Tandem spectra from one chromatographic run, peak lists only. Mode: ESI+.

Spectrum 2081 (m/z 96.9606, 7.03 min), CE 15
strong (>30%): 91.372

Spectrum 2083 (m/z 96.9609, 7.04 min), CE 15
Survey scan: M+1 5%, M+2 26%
strong (>30%): 53.970 59.045 77.071 94.962

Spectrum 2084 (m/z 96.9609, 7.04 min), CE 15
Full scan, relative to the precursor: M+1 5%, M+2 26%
strong (>30%): 61.533

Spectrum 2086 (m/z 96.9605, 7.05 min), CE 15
strong (>30%): 56.896 79.017 81.067 87.029 93.953

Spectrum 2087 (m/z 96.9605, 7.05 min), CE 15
strong (>30%): 73.089 83.690

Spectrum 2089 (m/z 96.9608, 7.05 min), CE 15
strong (>30%): 55.080 55.369 58.186 59.338 62.327 65.884 67.782 68.942 80.561 82.418

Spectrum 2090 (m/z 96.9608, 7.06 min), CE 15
strong (>30%): 96.789

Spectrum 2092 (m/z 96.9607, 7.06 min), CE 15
strong (>30%): 54.737 67.528 87.531 90.399
medium (5-30%): 53.928 54.977 72.577 73.408

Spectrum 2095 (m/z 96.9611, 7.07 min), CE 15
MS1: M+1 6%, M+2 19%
strong (>30%): 60.094 65.616 86.558
medium (5-30%): 61.847 75.641 79.097 80.973 92.419

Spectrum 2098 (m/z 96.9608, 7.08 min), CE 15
strong (>30%): 54.050 71.655 72.373 78.084

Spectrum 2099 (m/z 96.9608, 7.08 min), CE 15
strong (>30%): 71.380
medium (5-30%): 55.678 84.627

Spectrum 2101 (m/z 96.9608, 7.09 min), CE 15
strong (>30%): 55.249 81.107
medium (5-30%): 74.156 75.516 83.325

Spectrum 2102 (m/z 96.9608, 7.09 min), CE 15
strong (>30%): 86.506

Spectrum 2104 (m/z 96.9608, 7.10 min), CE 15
strong (>30%): 60.434 62.246 62.407 66.809 72.836 74.774 78.123 78.590 80.210 87.763 90.061 92.016

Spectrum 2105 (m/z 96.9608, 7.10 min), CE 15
strong (>30%): 90.779

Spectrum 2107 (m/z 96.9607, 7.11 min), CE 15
strong (>30%): 50.893 62.031 65.400 69.039 78.784 86.739
medium (5-30%): 72.581

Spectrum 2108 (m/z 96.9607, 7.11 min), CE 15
strong (>30%): 59.896

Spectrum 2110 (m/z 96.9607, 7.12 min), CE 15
strong (>30%): 56.824 61.790 64.271 64.653 70.190 76.370 76.561 78.127 82.143 91.920 94.092
medium (5-30%): 94.795

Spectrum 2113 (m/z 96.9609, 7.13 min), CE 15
strong (>30%): 75.123 86.480
medium (5-30%): 52.408 57.375 67.511 82.621 83.860 84.262 95.085

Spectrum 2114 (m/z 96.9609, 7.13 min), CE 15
strong (>30%): 82.049 83.639

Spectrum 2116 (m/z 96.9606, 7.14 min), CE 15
strong (>30%): 58.058 61.508 61.869 63.462 66.172 69.814 73.600 86.183 88.158

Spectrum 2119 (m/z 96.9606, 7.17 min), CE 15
strong (>30%): 54.910 55.044 83.205 87.208
medium (5-30%): 54.980 57.634 60.177 60.394 76.423 76.703

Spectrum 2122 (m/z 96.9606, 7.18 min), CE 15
strong (>30%): 60.090 62.095 63.994 67.954 69.905 82.936

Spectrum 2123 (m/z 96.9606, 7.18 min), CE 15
strong (>30%): 83.116

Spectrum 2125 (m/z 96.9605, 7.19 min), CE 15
strong (>30%): 63.075 69.976 75.943 76.978

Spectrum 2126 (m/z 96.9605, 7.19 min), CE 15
strong (>30%): 55.743

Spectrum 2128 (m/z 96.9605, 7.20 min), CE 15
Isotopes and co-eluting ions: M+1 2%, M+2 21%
strong (>30%): 50.523 55.833 69.764 75.030 94.235
medium (5-30%): 62.606 62.793 66.874 82.311

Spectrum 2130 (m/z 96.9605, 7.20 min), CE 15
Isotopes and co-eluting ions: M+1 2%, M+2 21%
strong (>30%): 57.543

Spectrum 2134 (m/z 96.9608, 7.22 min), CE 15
strong (>30%): 69.199

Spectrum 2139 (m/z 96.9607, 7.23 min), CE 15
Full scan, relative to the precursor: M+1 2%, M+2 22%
strong (>30%): 61.174 90.765
medium (5-30%): 84.610

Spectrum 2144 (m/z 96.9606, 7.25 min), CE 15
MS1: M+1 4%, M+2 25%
strong (>30%): 91.881

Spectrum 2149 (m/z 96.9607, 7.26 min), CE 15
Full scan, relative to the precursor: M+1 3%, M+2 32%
strong (>30%): 70.594 82.012 82.021

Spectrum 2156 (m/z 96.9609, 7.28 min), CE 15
strong (>30%): 91.022

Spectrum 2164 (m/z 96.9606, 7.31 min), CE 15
strong (>30%): 80.451
medium (5-30%): 75.738 81.691 94.634

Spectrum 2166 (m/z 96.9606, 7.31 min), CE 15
strong (>30%): 72.052 72.334

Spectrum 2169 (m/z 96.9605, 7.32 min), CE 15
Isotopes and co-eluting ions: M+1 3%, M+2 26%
strong (>30%): 66.444 93.942

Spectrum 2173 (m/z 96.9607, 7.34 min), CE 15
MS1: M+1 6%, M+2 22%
strong (>30%): 51.620 51.674 55.579 64.792 68.861 78.090 81.581 84.625

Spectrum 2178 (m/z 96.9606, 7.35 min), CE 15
strong (>30%): 63.536 67.600 72.150 74.293 77.249 80.976 81.313
medium (5-30%): 50.699 52.289 56.662 57.064 57.392 60.134 61.813 72.411 74.391 85.429 89.133

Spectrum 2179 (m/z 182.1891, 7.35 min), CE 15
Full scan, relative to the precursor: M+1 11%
strong (>30%): 55.055 79.054 93.112 136.065 136.082 158.862

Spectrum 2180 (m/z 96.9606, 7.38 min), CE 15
strong (>30%): 69.139 76.093

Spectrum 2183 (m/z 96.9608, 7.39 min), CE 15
strong (>30%): 56.197 60.868 63.363 65.762 67.709 76.265 90.823 92.144 93.049
medium (5-30%): 51.899 59.915 85.687

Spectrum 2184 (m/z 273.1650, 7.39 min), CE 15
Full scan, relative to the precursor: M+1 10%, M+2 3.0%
strong (>30%): 273.166
medium (5-30%): 72.939 96.937 107.060 114.945 128.870 132.906 140.897 161.883 174.084 195.966 196.110 230.876 231.057 232.097
weak (<5%): 70.895 185.858 230.975 235.163 246.216

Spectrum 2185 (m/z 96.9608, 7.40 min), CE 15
strong (>30%): 64.325

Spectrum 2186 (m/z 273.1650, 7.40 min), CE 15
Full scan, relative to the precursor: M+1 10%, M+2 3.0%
strong (>30%): 273.167
medium (5-30%): 127.863 128.871 157.898 173.930 183.827 218.078 260.767 268.817

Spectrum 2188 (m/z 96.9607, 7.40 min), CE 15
strong (>30%): 59.080
medium (5-30%): 55.936 56.901
weak (<5%): 55.086

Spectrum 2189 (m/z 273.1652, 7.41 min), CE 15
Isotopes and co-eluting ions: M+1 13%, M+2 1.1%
strong (>30%): 273.165
medium (5-30%): 111.894 132.904 135.064 140.913 148.900 148.908 148.918 158.891 159.119 161.994 179.860 189.218 217.098 222.845 264.744
weak (<5%): 188.037

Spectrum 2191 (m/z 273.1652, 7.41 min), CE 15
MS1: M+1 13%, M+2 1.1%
strong (>30%): 191.243 273.164
medium (5-30%): 133.952 171.877 174.856 217.859
weak (<5%): 128.871 151.917 175.850 192.940

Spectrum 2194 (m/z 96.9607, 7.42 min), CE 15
strong (>30%): 81.149 86.839

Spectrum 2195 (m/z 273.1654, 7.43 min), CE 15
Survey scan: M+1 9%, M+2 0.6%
strong (>30%): 273.166
medium (5-30%): 110.953 129.045
weak (<5%): 56.963 168.927 192.100 217.115 221.039 230.857

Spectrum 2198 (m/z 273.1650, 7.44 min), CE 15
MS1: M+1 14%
strong (>30%): 273.164
medium (5-30%): 110.999 141.058 222.155
weak (<5%): 53.021 56.017 73.028 104.055 111.054 115.007 130.911 132.904 148.910 166.063 170.868 172.860 190.093 214.874 231.858 257.044 258.204 263.219

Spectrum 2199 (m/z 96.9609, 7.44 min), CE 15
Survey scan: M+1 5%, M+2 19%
strong (>30%): 93.117

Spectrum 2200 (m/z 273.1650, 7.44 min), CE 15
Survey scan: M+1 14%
strong (>30%): 273.165
medium (5-30%): 250.313
weak (<5%): 113.907 128.873 137.956 145.998 173.870 184.872 188.003 215.039 234.754 260.068

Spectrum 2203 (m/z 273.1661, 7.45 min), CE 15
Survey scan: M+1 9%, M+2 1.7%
strong (>30%): 273.165
medium (5-30%): 60.947 70.094 114.855 116.013 116.880 243.947 262.064
weak (<5%): 57.076 73.010 99.008 144.986 159.904 166.857 172.862 179.992 192.913 194.086 225.023 229.073 257.918 259.813

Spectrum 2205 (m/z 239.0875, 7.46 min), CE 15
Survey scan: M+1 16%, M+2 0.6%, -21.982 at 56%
strong (>30%): 184.093 197.052 213.800
medium (5-30%): 92.035 118.919

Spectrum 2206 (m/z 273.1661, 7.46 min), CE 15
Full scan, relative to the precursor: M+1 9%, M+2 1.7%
strong (>30%): 273.165
medium (5-30%): 154.817
weak (<5%): 57.946 112.902 114.948 128.869 129.982 130.904 134.902 139.865 150.912 172.004 173.870 174.860 189.939 197.044 218.867 245.128

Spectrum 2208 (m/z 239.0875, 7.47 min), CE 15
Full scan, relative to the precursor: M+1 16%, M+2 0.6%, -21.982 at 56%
strong (>30%): 123.118 124.901 124.969 151.918 152.924 156.889 176.068 190.938 239.085

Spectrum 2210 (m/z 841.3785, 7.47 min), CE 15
strong (>30%): 92.860 621.691 717.426 749.563 752.977 756.677 762.512 771.236 780.603 788.637 788.909 795.406 795.909 796.355 803.407 806.018 813.585 829.894 830.377 835.525 837.953 839.333

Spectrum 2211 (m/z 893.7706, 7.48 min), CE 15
strong (>30%): 129.102 693.662 773.968 821.813 872.096 873.657 874.831 876.152 876.926 879.472 880.282 880.519 880.708 881.034 886.810 887.091 887.234 887.328 887.986 889.380 890.786 890.841

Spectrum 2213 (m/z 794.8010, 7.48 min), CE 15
strong (>30%): 84.046 84.081 86.097 513.198 569.616 574.868 665.707 687.265 699.055 699.391 707.503 731.777 735.410 737.762 760.457 770.537 772.413 774.894 781.793 782.189 788.811 793.216

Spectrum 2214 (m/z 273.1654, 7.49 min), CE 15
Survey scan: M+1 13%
strong (>30%): 273.165
medium (5-30%): 129.904 132.911 155.857 180.080 181.932
weak (<5%): 132.058 135.118 189.104

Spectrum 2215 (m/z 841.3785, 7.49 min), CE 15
strong (>30%): 86.096 129.101 717.428 717.933 727.233 741.763 771.980 778.270 779.000 789.186 824.505 826.307 827.968 828.156 829.320 830.136 832.957 834.299 835.557 836.296 838.757 839.371

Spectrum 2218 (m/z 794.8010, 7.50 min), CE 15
strong (>30%): 84.044 84.080 114.056 120.080 129.101 277.285 665.371 674.167 681.865 682.610 708.573 717.428 723.566 736.302 737.701 767.642 777.018 781.005 787.911 788.686 789.079 792.213

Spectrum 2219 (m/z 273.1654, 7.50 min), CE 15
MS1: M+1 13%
strong (>30%): 273.165
medium (5-30%): 128.875 140.915 227.138
weak (<5%): 111.893 127.885 156.992

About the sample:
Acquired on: Waters SYNAPT G2-S
